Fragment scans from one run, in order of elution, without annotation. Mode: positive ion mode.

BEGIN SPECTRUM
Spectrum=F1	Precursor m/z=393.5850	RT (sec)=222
          mz       I(rel)
-------------------------
      84.078           36
      86.096           71
     116.066           83
     129.100           62
     136.060          999
     137.066          107
     159.088           62
     173.071           65
     175.080           45
     184.087           37
     197.086           36
     198.082           46
     198.100           43
     199.090           42
     224.071           37
     232.085           41
     240.103           57
     243.081          116
     257.981           36
     316.149           49
     341.126           75
     348.070          563
     349.072           53
     350.078           38
     359.126           58
     360.135           57
     370.153           37
     391.203           37
END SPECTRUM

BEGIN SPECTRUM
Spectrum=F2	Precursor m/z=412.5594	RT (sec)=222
          mz       I(rel)
-------------------------
     118.918          112
     119.043          119
     136.059          999
     158.090          119
     169.101          194
     172.991          109
     192.068          129
     196.077          116
     203.104          126
     213.125          272
     221.104          122
     238.057          156
     285.103          109
     323.028          126
     341.052          109
     348.032          126
     348.070          258
     349.062          153
     350.147          153
     352.134          129
     355.070          109
     379.013          190
     381.728          129
     392.216          133
     397.010          156
     403.259          116
     409.046          116
     410.239          119
END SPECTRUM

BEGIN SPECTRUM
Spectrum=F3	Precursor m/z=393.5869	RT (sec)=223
          mz       I(rel)
-------------------------
      84.079           61
     101.067          151
     119.036          104
     120.077          169
     129.105           84
     130.050          115
     136.061          999
     137.061           64
     144.084           76
     172.083           62
     176.123           71
     178.070           59
     199.107          107
     200.125           73
     213.123           87
     227.099           71
     229.073           61
     243.088          106
     245.015           65
     270.174           62
     313.115           99
     323.116           71
     330.070           61
     341.122          186
     348.065          406
     349.068           84
     351.077           68
     359.133          107
END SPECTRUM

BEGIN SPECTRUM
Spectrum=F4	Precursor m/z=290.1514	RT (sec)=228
          mz       I(rel)
-------------------------
      84.079          259
      85.025          279
      85.085          238
     104.053          999
     105.063          208
     116.019          142
     120.080          264
     124.070          147
     129.064          152
     129.099          152
     139.084          142
     147.080          203
     155.078          335
     157.096          330
     159.032          162
     159.082          147
     167.039          142
     183.042          137
     201.079          152
     204.955          137
     212.068          142
     246.117          137
     256.000          137
     260.997          142
     264.145          162
     267.050          167
     272.143          152
     290.150          873
END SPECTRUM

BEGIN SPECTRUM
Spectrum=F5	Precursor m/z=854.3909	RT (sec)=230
          mz       I(rel)
-------------------------
     167.080           93
     186.081          126
     203.068          180
     213.124          999
     214.122          207
     258.146           85
     345.102          399
     379.030           85
     412.015           85
     425.129          101
     436.267           83
     510.295          149
     511.180           99
     511.296           83
     529.197          105
     596.272           97
     615.285           81
     624.269          288
     625.247          124
     631.550           87
     642.270          213
     643.263          139
     807.988          120
     809.014          182
     839.996          101
     851.339           85
     851.405           85
     854.390          854
END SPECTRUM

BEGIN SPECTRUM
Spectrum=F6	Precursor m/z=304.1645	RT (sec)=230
          mz       I(rel)
-------------------------
      75.006           79
      81.072          194
      85.025           81
     104.050          152
     115.053           92
     129.099          220
     130.062           76
     131.068          110
     132.078          134
     144.079           92
     145.081           89
     146.061          131
     159.093          165
     167.102          113
     188.068          566
     205.040           79
     205.096          283
     206.100          136
     213.093           87
     218.152           87
     255.756           94
     262.047           94
     286.777          100
     287.140          178
     287.235           81
     298.174          107
     302.198          841
     304.167          999
END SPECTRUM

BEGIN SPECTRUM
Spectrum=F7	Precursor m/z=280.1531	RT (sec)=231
          mz       I(rel)
-------------------------
      85.027          507
      86.093          296
      98.974          161
     109.104          186
     112.918          115
     116.982          135
     162.108          115
     169.066          115
     176.932          156
     177.005          206
     183.071          156
     195.015          246
     195.081          130
     196.035          120
     196.988          110
     197.026          115
     203.044          206
     219.001          146
     225.010          120
     228.028          166
     237.028          171
     238.026          120
     246.098          146
     259.186          171
     262.070          146
     266.026          176
     273.054          176
     280.155          999
END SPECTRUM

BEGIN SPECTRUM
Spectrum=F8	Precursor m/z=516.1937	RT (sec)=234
          mz       I(rel)
-------------------------
      96.079           27
     124.073           28
     130.048           36
     148.061           25
     168.104           20
     183.147           29
     213.096           28
     213.118           30
     217.116           21
     247.097           20
     318.144           30
     391.147           22
     403.109           45
     423.157           22
     488.198           70
     513.221          111
     513.279           47
     513.328           22
     513.565          110
     513.761           39
     513.801           28
     513.890           54
     513.961           27
     514.047           24
     514.226           38
     514.277           50
     514.602           20
     516.193          999
END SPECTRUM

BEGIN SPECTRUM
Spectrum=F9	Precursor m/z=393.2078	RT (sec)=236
          mz       I(rel)
-------------------------
      84.043           42
      84.081           87
      86.096          102
     120.063           37
     120.080           57
     126.058           41
     136.073           63
     166.055           39
     172.044          104
     174.057           64
     175.123           37
     198.067           45
     216.086           69
     228.124           60
     242.038           37
     243.083           49
     246.088           52
     253.113           39
     291.102           48
     341.862           37
     358.680           41
     359.073           39
     365.688           44
     375.146           42
     386.827           41
     391.152           85
     391.442           58
     393.207          999
END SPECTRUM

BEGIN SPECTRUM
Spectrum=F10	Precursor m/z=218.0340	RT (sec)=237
          mz       I(rel)
-------------------------
      98.976          355
     112.081          488
     132.961          511
     134.963          422
     140.002          733
     150.030          533
     152.975          533
     164.034          444
     168.075          488
     170.069          488
     172.059          488
     174.019          400
     176.034          999
     176.971          533
     177.005          422
     186.109          888
     190.155          622
     191.036          688
     192.960          777
     195.033          488
     200.092          644
     201.088          710
     205.028          577
     210.088          710
     212.965          355
END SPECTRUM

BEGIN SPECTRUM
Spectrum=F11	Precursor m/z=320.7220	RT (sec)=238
          mz       I(rel)
-------------------------
      86.096          142
      93.858           68
     120.074           52
     129.102          184
     130.087           78
     136.035           56
     143.117          909
     147.113          358
     157.096           87
     171.111          450
     191.027           80
     191.099           64
     202.068           68
     226.153           54
     227.165           56
     241.065           56
     244.163          999
     245.167          245
     276.070           63
     284.191           56
     285.203          127
     298.970           76
     302.120           64
     303.135           66
     312.115           56
     313.136           68
     319.167          120
     320.725          160
END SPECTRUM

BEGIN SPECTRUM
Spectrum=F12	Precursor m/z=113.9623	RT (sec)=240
          mz       I(rel)
-------------------------
      86.059           79
      89.999          131
     100.940           79
     113.962          999
END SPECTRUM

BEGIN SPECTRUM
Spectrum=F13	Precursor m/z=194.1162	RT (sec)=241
          mz       I(rel)
-------------------------
     116.985          139
     120.080          856
     134.032          176
     135.039          157
     147.031          153
     149.015           79
     150.084           92
     150.934          102
     151.978          102
     152.936          240
     152.981          106
     153.001          190
     153.100           74
     153.981          148
     155.969          148
     164.986          106
     166.018          116
     167.023          157
     173.867           88
     174.145           97
     178.977          162
     185.096          130
     194.118          999
END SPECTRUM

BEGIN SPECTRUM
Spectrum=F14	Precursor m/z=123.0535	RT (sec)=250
          mz       I(rel)
-------------------------
      81.938           56
      91.024           94
     105.055           60
     106.050           43
     113.960           41
     114.964           34
     123.053          999
END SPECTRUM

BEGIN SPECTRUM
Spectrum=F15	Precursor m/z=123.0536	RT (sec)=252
          mz       I(rel)
-------------------------
      80.048           24
      93.048           38
     111.036           35
     113.963          197
     123.054          999
END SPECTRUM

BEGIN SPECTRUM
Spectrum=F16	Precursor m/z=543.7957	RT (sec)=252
          mz       I(rel)
-------------------------
      84.081          624
      86.095          814
     104.050          828
     110.070          366
     114.054          643
     120.081          570
     129.103          765
     141.101          341
     165.101          385
     184.096          317
     187.068          327
     207.112          346
     211.143          507
     213.083          273
     227.122          283
     240.100          288
     276.135          507
     406.740          429
     424.769          249
     439.250          278
     455.223          244
     498.489          356
     507.501          453
     540.958          312
     541.333          614
     541.737          253
     542.194          253
     543.793          999
END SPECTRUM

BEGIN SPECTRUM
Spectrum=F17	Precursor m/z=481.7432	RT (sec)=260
          mz       I(rel)
-------------------------
      86.095          999
     101.068          125
     120.077          134
     129.101          435
     130.055          188
     155.081          128
     159.099          113
     172.112          146
     196.065          128
     199.112          170
     221.090          110
     253.083          110
     253.114          146
     255.105          128
     262.116          107
     268.165          110
     292.680          152
     335.046          107
     337.986          110
     397.261          122
     408.234          113
     414.359          137
     415.224          218
     469.202          128
     470.260          292
     475.583          113
     478.843          164
     479.233          146
END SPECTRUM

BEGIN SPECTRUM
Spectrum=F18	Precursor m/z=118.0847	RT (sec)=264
          mz       I(rel)
-------------------------
      91.053           73
      94.012           90
      98.973           76
     107.040           93
     108.000          106
     118.084          999
END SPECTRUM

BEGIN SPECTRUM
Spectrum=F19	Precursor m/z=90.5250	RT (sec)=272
          mz       I(rel)
-------------------------
      77.994           52
      79.350          119
      87.003          999
      87.498          125
END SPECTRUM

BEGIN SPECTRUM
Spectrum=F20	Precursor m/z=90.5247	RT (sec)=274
          mz       I(rel)
-------------------------
      77.998          313
      78.998           26
      79.018           37
      82.995           89
      87.004          999
      87.024           31
      88.002           54
      88.023           23
END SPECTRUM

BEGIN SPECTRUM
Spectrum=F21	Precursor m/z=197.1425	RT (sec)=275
          mz       I(rel)
-------------------------
      80.992          137
      83.047           91
      88.986          132
     105.002          164
     106.000          105
     107.003          137
     109.105          119
     111.988          283
     135.113          119
     142.951          205
     155.971          999
     155.996          205
     156.978          119
     168.169           91
     169.048          150
     169.171          119
     173.980          465
     174.074          105
     182.949           64
     186.186           87
     197.142          356
END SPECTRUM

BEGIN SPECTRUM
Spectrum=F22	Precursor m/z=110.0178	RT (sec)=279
          mz       I(rel)
-------------------------
      77.999          912
      81.067          226
      87.003          999
      90.010          330
      96.010          591
      99.010          547
     100.897          104
     104.026          252
     108.019          365
END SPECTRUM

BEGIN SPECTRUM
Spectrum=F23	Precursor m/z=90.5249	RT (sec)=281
          mz       I(rel)
-------------------------
      77.998           56
      87.003          999
      88.001           58
      88.020          104
END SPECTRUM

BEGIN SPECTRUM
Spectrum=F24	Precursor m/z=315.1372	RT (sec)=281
          mz       I(rel)
-------------------------
      79.051           75
      84.078           62
      95.083           56
     117.075           71
     122.024           80
     137.023           69
     142.030          142
     169.017           65
     170.027          749
     171.026          159
     178.021           71
     180.084           65
     194.116          260
     197.051          101
     210.919           71
     226.059           69
     226.087          999
     227.022           65
     227.095           84
     228.064           75
     229.006           73
     234.051           71
     251.092           71
     255.114           69
     270.129           86
     271.100           58
     286.163           60
     298.144          198
END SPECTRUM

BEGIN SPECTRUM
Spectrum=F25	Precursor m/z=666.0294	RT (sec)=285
          mz       I(rel)
-------------------------
      84.080           92
     110.071           73
     127.088           54
     129.103          270
     130.101           56
     155.077           57
     159.089          108
     166.060           81
     185.069           54
     187.070           51
     209.139          118
     212.099           70
     215.103           56
     217.079           74
     220.107           78
     237.133          139
     242.114           67
     288.123           62
     452.277           78
     464.290           78
     483.259           85
     513.163           52
     599.642           51
     619.652           58
     663.356           54
     663.696           73
     664.369           73
     666.029          999
END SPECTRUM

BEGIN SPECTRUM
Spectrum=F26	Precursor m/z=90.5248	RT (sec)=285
          mz       I(rel)
-------------------------
      78.000          185
      82.995          143
      87.003          999
END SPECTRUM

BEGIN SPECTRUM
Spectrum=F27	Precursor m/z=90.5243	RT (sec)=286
          mz       I(rel)
-------------------------
      77.985           84
      77.999          221
      78.999           74
      79.015           87
      82.992           79
      87.003          999
      88.021           69
END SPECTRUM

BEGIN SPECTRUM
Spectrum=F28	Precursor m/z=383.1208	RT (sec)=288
          mz       I(rel)
-------------------------
      95.047           91
     105.065           78
     110.070          152
     130.036          152
     138.002           91
     166.080           78
     171.137          105
     175.081           98
     190.082           84
     206.021           78
     230.095           95
     234.044          101
     240.106          115
     254.051           81
     258.036           78
     260.852           91
     264.294          152
     269.087           91
     282.078           81
     296.074          101
     301.067           88
     321.958           88
     343.025           78
     345.187          115
     346.036          128
     381.089           84
     381.167          138
     383.123          999
END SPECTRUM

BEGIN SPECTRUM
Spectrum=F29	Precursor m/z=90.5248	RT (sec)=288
          mz       I(rel)
-------------------------
      75.012          120
      77.999          135
      82.995           70
      87.004          999
END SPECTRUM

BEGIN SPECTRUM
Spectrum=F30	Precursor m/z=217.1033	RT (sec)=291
          mz       I(rel)
-------------------------
      84.954           83
     109.065           58
     128.977           76
     132.956           56
     139.996           48
     148.979           89
     155.970           56
     158.014           56
     165.006          119
     165.129           43
     166.014           78
     175.001           33
     177.010           78
     182.007           68
     189.012           56
     191.996           48
     192.999           61
     217.105          999
END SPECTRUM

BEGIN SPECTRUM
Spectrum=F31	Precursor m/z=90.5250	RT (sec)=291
          mz       I(rel)
-------------------------
      80.008          160
      82.996          131
      83.975          135
      87.004          999
      88.019           93
      89.019          202
END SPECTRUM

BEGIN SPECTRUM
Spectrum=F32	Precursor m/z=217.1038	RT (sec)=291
          mz       I(rel)
-------------------------
      77.003          161
      92.901          100
     119.000          148
     133.961          113
     148.007           92
     155.974          170
     158.086          157
     158.999           79
     161.007          100
     167.022           52
     171.060          109
     173.983          166
     174.967           96
     175.983          105
     176.021           92
     177.004          135
     178.086          131
     191.994          113
     192.987           74
     193.026           65
     217.105          999
END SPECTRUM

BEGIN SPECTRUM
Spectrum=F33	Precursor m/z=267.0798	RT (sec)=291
          mz       I(rel)
-------------------------
     120.080          131
     148.076          201
     163.085          205
     163.116          115
     187.085           57
     191.026          156
     191.058           74
     201.984           90
     208.131           86
     227.052           82
     242.017          123
     244.020          135
     244.100          135
     248.093           61
     254.065          115
     265.066          111
     265.099          106
     267.080          999
END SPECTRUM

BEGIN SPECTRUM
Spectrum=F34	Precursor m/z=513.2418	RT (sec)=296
          mz       I(rel)
-------------------------
      84.079          134
      86.093          167
     110.068          122
     120.081          210
     135.063          112
     136.077          110
     138.065           91
     159.089          103
     185.097          112
     187.151          141
     200.143           81
     224.091           81
     235.116           91
     237.123          526
     265.085           84
     265.116          564
     267.109          139
     338.156           84
     358.073          108
     394.224           84
     400.161          103
     403.665           88
     424.002           81
     446.740           93
     465.216           91
     499.471          100
     510.063           96
     513.242          999
END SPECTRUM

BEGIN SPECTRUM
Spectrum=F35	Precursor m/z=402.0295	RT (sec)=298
          mz       I(rel)
-------------------------
     122.022           43
     129.127           88
     171.148           54
     184.777           60
     191.006           69
     213.068           48
     232.025           52
     239.995           46
     243.973           51
     281.043           88
     290.053           45
     297.047           89
     299.062          132
     300.061           85
     301.054           65
     313.120           62
     315.051           55
     315.124           72
     317.072          106
     323.143           46
     361.008          370
     379.016          999
     380.016          129
     381.009           46
     382.038           46
     397.018           55
     400.224           45
     400.476           49
END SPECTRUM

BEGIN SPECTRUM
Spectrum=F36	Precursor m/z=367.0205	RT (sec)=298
          mz       I(rel)
-------------------------
      86.094           94
      88.037          111
     105.000           74
     122.029          111
     125.936          135
     155.080           74
     189.036          108
     224.056           81
     224.168           84
     250.172          114
     262.930           81
     267.118           77
     271.065          101
     277.142           77
     287.063          632
     288.068          114
     303.058          151
     308.023          118
     313.833           94
     326.204           91
     332.186          141
     336.108          101
     351.027           98
     352.985           91
     353.684          178
     357.999          131
     365.131           77
     367.020          999
END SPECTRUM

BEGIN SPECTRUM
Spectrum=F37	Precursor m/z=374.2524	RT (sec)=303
          mz       I(rel)
-------------------------
      85.100           43
     127.114           54
     135.116          109
     144.102           64
     145.011           36
     147.074           36
     151.013           44
     153.129           86
     156.075           40
     159.026           35
     159.053           48
     171.137          109
     172.142           44
     177.112           39
     193.086           48
     194.979           36
     213.071           42
     213.133           44
     240.085           43
     281.053           38
     296.076           40
     297.166           67
     298.178           44
     339.279           36
     340.965           47
     354.167           43
     356.162           66
     374.253          999
END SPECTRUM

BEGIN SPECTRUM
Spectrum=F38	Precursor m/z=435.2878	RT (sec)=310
          mz       I(rel)
-------------------------
     148.054           96
     164.029          133
     172.043          173
     228.065          114
     239.118          184
     254.123          129
     254.244          295
     258.974          118
     271.109          144
     286.059          122
     299.136          125
     302.130          100
     303.179          111
     312.123          221
     321.118          299
     327.982          136
     336.995          107
     340.110          100
     355.120          177
     370.170          111
     373.125          125
     391.684          114
     397.116          111
     403.057          111
     413.662          133
     417.279          192
     433.195          147
     435.291          999
END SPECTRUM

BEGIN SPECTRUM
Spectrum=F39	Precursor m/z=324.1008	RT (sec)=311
          mz       I(rel)
-------------------------
     144.011           96
     144.083           79
     146.060          281
     163.086          209
     167.003           89
     168.062           82
     169.056           86
     173.068           86
     176.042           82
     178.031          172
     184.068          103
     188.140           89
     189.031          999
     203.083           89
     204.048           89
     207.982           89
     209.149          120
     220.021           93
     244.185          141
     249.081           82
     251.979          110
     261.907           86
     271.140          113
     279.098          134
     280.106           86
     284.206           89
     322.044           86
     324.105          876
END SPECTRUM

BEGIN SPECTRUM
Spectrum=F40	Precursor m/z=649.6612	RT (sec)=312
          mz       I(rel)
-------------------------
      86.094          303
     120.080          448
     129.100          420
     179.090          280
     221.128          999
     226.153          316
     230.139          158
     247.130          312
     249.121          565
     367.300          235
     400.191          190
     402.140          163
     417.192          208
     425.261          181
     475.270          235
     502.309          172
     522.218          167
     566.622          335
     566.962          194
     567.614          217
     568.265          172
     604.984          280
     606.209          199
     631.861          163
     643.686          221
     647.366          212
     648.093          172
     649.667          700
END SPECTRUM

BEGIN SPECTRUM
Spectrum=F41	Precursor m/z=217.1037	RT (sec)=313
          mz       I(rel)
-------------------------
     116.980           58
     122.985           41
     132.963           55
     133.930           67
     135.116           61
     145.020           70
     151.935           61
     154.082           49
     159.113           64
     175.986           61
     177.003           64
     180.975           70
     181.133           46
     194.998           87
     198.005           81
     198.051           84
     201.087           58
     211.029           58
     217.105          999
END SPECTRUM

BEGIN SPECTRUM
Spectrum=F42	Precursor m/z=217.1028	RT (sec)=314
          mz       I(rel)
-------------------------
     118.072          103
     118.973          127
     129.979           87
     132.960          103
     133.927           71
     140.009          174
     142.997          131
     155.970           79
     158.016           71
     158.117           44
     161.059           71
     162.008          131
     167.049          127
     175.028          119
     187.988          107
     192.994           91
     193.945           91
     194.945          111
     195.026           87
     217.101          999
END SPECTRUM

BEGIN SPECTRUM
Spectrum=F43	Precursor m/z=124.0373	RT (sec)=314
          mz       I(rel)
-------------------------
      78.035           82
      80.045           80
      90.943           31
      99.949           47
     108.064           34
     124.038          999
END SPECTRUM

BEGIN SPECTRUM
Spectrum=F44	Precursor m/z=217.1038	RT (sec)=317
          mz       I(rel)
-------------------------
      95.012           39
     130.996           59
     140.993           75
     142.952           49
     152.962          104
     155.972           69
     158.010           95
     158.988           85
     159.007           69
     163.152          114
     174.991          124
     187.986           62
     188.035           59
     189.088           88
     190.090          118
     192.007          101
     204.089           75
     211.011           98
     217.103          999
END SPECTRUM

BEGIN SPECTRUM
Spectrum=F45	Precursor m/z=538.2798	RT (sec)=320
          mz       I(rel)
-------------------------
      76.023          119
      85.085           98
      86.095           85
     148.002          899
     166.017          101
     186.094           82
     212.087           82
     255.119          101
     280.095           82
     281.107           87
     300.024           93
     303.034           85
     321.125           98
     339.079           82
     374.713           95
     377.423          101
     422.111           85
     445.122           85
     451.494          132
     453.092           87
     489.062          101
     489.487           87
     501.075           95
     502.251          175
     510.010          125
     520.262          257
     520.308          106
     538.284          999
END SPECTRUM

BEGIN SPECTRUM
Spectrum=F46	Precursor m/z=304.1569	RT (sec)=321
          mz       I(rel)
-------------------------
      93.069          103
      97.010          178
     133.010          131
     143.010          147
     153.039          166
     154.122          250
     177.976          107
     184.074          170
     195.937          119
     198.973          147
     212.114          341
     215.181          131
     219.995          107
     221.989          111
     222.992          107
     225.124          123
     244.064          155
     246.980          127
     247.097          111
     257.041          103
     258.124          111
     258.153          159
     264.094          127
     277.087          111
     279.087          115
     283.044          103
     287.129          214
     304.156          999
END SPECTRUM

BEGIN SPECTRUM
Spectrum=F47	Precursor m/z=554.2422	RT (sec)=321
          mz       I(rel)
-------------------------
     134.998          114
     136.975          114
     148.003          118
     165.117          118
     214.107          144
     229.107          151
     233.117          136
     239.121          122
     243.112          114
     282.076          118
     328.821          114
     388.103          114
     404.232          118
     418.145          129
     418.175          332
     468.886          129
     472.014          140
     478.650          129
     492.977          151
     500.863          147
     506.813          133
     509.265          114
     518.229          265
     537.173          184
     538.229          122
     543.808          122
     551.480          125
     554.242          999
END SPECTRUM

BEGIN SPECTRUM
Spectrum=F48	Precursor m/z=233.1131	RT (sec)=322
          mz       I(rel)
-------------------------
     152.927           36
     155.082           97
     167.048          101
     171.072           91
     191.023           52
     191.082           94
     201.108           84
     210.000           39
     211.082           75
     218.948           78
     231.020          107
     233.112          999
END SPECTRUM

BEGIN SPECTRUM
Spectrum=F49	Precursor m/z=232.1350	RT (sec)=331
          mz       I(rel)
-------------------------
      76.019           27
      87.025           35
     101.042           47
     110.073           38
     117.062           38
     122.025           37
     128.144          145
     137.097           50
     140.135           47
     142.016           35
     151.075           28
     157.088           32
     160.026           28
     161.001           30
     170.913           40
     186.131          110
     213.024           27
     213.167           28
     214.166           40
     215.111          118
     216.112           27
     221.080           35
     232.136          999
END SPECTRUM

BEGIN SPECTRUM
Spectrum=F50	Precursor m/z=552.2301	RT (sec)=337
          mz       I(rel)
-------------------------
     115.957           53
     143.111           53
     205.101           58
     222.078           52
     263.068           58
     269.129           58
     301.953           63
     311.130           60
     326.061           58
     346.184           50
     358.907           78
     376.138           74
     448.934           50
     491.168           52
     497.107           60
     506.182           53
     516.260           64
     527.495           61
     528.217           52
     528.998           52
     530.492           52
     531.508           64
     531.778           50
     533.279          102
     534.224           91
     534.296           66
     536.241           97
     552.229          999
END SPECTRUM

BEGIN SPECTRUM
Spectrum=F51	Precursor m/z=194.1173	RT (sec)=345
          mz       I(rel)
-------------------------
      89.059           87
      97.988           87
     120.078           94
     121.085          122
     131.073          112
     135.001           87
     135.042          213
     136.050          115
     152.949          101
     152.974           59
     153.981           66
     154.967           59
     161.082           63
     164.903          105
     179.016          105
     194.118          999
END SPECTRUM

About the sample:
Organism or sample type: Mus musculus
Mass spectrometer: maXis
Dataset: CalTech murine model autism study
